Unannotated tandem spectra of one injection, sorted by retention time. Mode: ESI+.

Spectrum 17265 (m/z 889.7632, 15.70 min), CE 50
513.4811 59
521.1483 57
654.3602 70
767.4362 100
887.2839 69

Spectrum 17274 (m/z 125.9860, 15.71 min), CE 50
55.8969 32
84.9598 76
108.0446 100

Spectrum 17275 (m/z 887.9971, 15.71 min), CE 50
110.0630 23
110.0707 100
120.0810 24
129.1030 27
481.5060 16
534.4214 20

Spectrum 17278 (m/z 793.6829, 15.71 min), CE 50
84.0804 90
110.0717 100
142.8425 64
142.8584 63
145.0919 68
305.1332 70
532.9512 73

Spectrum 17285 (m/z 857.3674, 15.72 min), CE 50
406.8571 86
436.2823 76
438.5530 79
443.2491 75
502.4540 82
534.8460 89
562.0833 77
564.3345 94
607.7980 74
639.5734 77
649.0042 89
652.6476 100
654.8677 72
692.1973 75
735.0964 73
772.9359 73
792.5995 84
852.2119 97
853.9552 72
855.4789 92
857.3703 91

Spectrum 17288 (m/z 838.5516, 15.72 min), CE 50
110.0707 100
120.0807 47
129.1025 39
295.8499 17

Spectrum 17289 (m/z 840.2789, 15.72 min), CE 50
654.3567 100

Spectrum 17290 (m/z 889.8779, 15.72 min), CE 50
553.3110 65
579.5394 38
637.3199 68
654.3564 98
767.4497 100

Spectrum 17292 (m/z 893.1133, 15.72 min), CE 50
445.7589 49
453.2161 49
654.3607 98
655.3615 100
684.3667 59
767.4447 92
866.4988 78

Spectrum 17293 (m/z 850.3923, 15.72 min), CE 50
430.8334 100
817.9427 99

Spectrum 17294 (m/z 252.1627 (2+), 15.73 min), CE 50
56.6005 12
60.0809 12
80.6023 10
84.0450 11
84.0806 100
89.1528 10
100.0759 32
117.1026 33
129.1021 21
169.0966 22
216.3738 11
228.4200 14
375.2249 20

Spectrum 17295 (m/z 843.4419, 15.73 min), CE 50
467.1963 59
537.9194 63
654.3647 85
750.4824 68
767.4380 100
824.6108 74

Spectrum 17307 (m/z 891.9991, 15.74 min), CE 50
654.3564 100
767.4507 77
870.4797 99

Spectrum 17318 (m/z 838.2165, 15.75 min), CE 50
100.2298 32
102.8421 34
110.0716 100
129.1020 49
298.0247 46

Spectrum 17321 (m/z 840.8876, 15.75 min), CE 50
400.1605 25
407.2074 21
425.2190 22
467.1901 40
484.2886 26
497.2126 23
524.2516 53
538.2217 29
553.3105 51
593.3262 26
621.3478 26
637.3262 23
654.3544 100
655.3637 38
693.3798 23
726.3801 32
749.4397 44
767.4412 97
768.4506 38
772.4261 33
777.9296 24
820.4827 40

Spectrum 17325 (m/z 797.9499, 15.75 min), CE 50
441.2863 87
654.3616 100
767.4387 93

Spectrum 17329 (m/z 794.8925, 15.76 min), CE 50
84.0810 100
110.0717 89
185.0162 56
554.9072 64
770.2538 63

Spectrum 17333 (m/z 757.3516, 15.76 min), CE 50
434.0047 33
455.1817 30
484.2822 33
531.3052 35
554.2951 33
634.3627 33
654.3623 100
757.3438 42

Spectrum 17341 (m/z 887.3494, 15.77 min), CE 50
110.0712 100
120.0816 48
129.1027 33
286.7828 19
304.3161 16
565.8426 17

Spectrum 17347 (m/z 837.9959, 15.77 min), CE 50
110.0714 100
244.8708 39
295.8116 31
481.5485 32

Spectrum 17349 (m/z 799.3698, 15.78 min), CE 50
530.3010 53
553.3043 81
556.6685 41
654.3557 95
767.4404 54
799.3712 100

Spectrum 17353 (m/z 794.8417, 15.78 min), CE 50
683.0757 100

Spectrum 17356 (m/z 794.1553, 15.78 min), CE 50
84.0802 42
110.0716 100
162.9923 30
179.0819 31
557.8661 30
657.6527 32

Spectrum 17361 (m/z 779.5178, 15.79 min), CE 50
415.7232 100

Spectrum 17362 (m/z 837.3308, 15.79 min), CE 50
98.2470 19
110.0711 100
120.0822 22
129.1027 21
185.2488 16
228.4319 23

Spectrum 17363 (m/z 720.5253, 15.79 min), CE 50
84.0807 56
86.0966 39
94.1202 30
110.0715 100
120.0811 39
129.1017 34
170.8702 26

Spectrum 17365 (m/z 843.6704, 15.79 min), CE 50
553.3066 88
594.6055 86
654.3634 99
750.4312 88
767.4399 100

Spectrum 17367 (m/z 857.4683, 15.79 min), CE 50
726.4307 93
789.9711 100

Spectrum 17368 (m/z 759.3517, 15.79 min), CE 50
759.5037 82
767.4496 78
1892.0203 69
4724.8008 100

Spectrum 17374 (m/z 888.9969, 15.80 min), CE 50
110.0712 100
120.0807 26
129.1026 35
141.1019 20

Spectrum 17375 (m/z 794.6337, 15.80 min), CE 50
84.0805 43
110.0716 100
135.8312 36
180.9005 35
573.2156 32

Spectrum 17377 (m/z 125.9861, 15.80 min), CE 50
47.0203 41
84.9596 47
108.0446 100

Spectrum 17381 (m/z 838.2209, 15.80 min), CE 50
110.0713 100
129.1026 59
316.8259 47
821.4931 55

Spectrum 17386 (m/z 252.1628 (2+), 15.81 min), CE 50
56.0494 7
58.0653 9
60.0809 7
67.0544 6
82.0654 4
84.0441 10
84.0807 100
85.0648 6
100.0756 25
100.5918 5
102.0556 4
117.1022 34
127.0865 5
129.1024 12
130.0865 4
133.5971 4
133.6156 7
169.0971 15
183.1498 6
228.1708 9
252.1630 4
375.2238 14

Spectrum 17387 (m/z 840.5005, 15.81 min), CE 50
476.2630 28
538.2153 36
554.2953 28
563.7049 29
566.2972 29
654.3619 68
767.4467 100
768.4440 31
820.4841 38

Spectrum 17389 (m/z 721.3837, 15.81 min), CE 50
421.7809 89
430.5774 82
431.6026 81
436.3292 99
442.8153 76
450.6560 80
453.7613 74
464.5468 93
480.5322 77
522.0062 86
531.0070 97
573.2913 100
574.7823 96
634.6135 76

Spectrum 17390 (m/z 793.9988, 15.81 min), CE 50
84.0808 77
101.9316 44
110.0717 100
202.1837 47
388.2650 61
403.7736 54
777.8300 49

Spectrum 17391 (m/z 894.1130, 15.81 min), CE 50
414.1031 55
425.2249 59
654.3545 100
767.4463 75
892.1836 87

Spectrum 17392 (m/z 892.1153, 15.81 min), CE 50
400.1624 55
654.3663 64
688.3787 66
767.4444 100
848.4806 65

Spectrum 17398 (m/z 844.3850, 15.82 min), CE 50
515.1638 63
549.5280 61
767.4369 100

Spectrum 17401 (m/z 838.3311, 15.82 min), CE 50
90.9165 21
110.0714 100
120.0815 34
129.1032 40
347.0191 20
385.9117 24
448.8915 25

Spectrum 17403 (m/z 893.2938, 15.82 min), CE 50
415.8073 34
546.2582 50
553.3153 55
654.3572 100
656.3709 46
767.4493 94
772.4144 55
772.9245 51
820.4948 44
866.4841 50

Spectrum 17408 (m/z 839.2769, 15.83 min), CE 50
110.0712 100
120.0809 57
129.1016 44
776.0143 14

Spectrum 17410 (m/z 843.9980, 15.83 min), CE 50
553.3058 44
654.3643 82
767.4462 100
820.4719 46
841.2450 50

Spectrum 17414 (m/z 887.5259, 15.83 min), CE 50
110.0713 100
120.0807 70
129.1023 62
132.0801 25

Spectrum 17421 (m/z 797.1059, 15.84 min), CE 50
405.2274 21
466.2792 22
467.1898 34
497.2142 25
524.2485 33
538.2241 31
553.3123 53
607.3461 24
637.3316 35
654.3597 100
655.3590 44
656.3683 42
693.3840 24
749.4498 41
750.4346 26
763.9216 24
767.4444 90
768.4469 51
772.4265 28
772.9214 29
775.4297 23
777.4383 24

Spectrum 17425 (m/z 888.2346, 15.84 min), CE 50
473.5168 90
476.6090 100

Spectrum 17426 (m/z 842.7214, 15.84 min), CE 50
470.2693 73
556.5573 73
654.3611 100
834.1219 85

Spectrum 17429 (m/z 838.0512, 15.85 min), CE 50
110.0712 100
111.4783 47
142.0368 48
196.5785 41
218.2245 41
228.4276 56

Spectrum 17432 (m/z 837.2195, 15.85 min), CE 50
110.0714 100
120.0816 24
123.9832 22
130.1374 20
709.6774 21

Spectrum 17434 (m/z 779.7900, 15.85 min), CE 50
587.2937 100
675.0110 100

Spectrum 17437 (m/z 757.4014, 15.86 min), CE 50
463.2608 39
467.1852 71
538.2225 67
553.3082 53
554.2813 40
564.3086 40
637.3201 34
654.3575 100
687.3661 34
729.4008 54
749.4518 57

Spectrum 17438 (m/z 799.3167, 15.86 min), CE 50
538.2348 82
639.5375 84
654.3605 91
767.4463 83
768.4475 82
771.4060 73
797.7827 100

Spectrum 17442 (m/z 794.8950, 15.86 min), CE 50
84.0807 59
104.1722 58
110.0718 100

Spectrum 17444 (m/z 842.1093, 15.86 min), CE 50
423.1850 40
441.1913 50
486.7727 30
508.2991 33
553.3102 61
637.3397 46
654.3593 100
664.3472 42
742.9115 28
767.4481 84
768.4365 52
823.3905 31

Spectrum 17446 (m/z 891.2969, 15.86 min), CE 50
405.2243 24
445.2097 23
467.1883 34
553.3091 40
636.8408 24
654.3561 89
655.3643 46
656.3709 36
693.3807 25
726.3887 23
749.4514 32
750.4262 21
767.4430 100
768.4438 53
772.4191 32
772.9302 26
773.4258 27
813.4221 21
820.4923 37
823.4282 22
866.5043 37
867.5154 22

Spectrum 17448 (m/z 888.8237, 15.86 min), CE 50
110.0712 100
120.0810 22
129.1029 21
177.7897 16

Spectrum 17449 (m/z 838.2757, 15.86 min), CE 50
94.0489 30
107.9755 28
110.0716 100
120.0801 32
129.1024 70

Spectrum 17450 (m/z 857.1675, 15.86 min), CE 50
725.9393 100
761.7634 42
854.0228 58
854.5219 47

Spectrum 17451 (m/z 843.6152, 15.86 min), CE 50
553.3086 90
654.3552 100
755.4075 58
767.4518 96
795.4078 59
841.3829 65

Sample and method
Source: Homo sapiens (uninfected)
Acquired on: Thermo Orbitrap Exploris 240
Run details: treatment: vehicle (DMSO); health: uninfected; material: red blood cells; time: 8 h; chromatography: HILIC; Atlantis Premier BEH Z-HILIC (100 x 2.1mm, 1.7um)
Dataset: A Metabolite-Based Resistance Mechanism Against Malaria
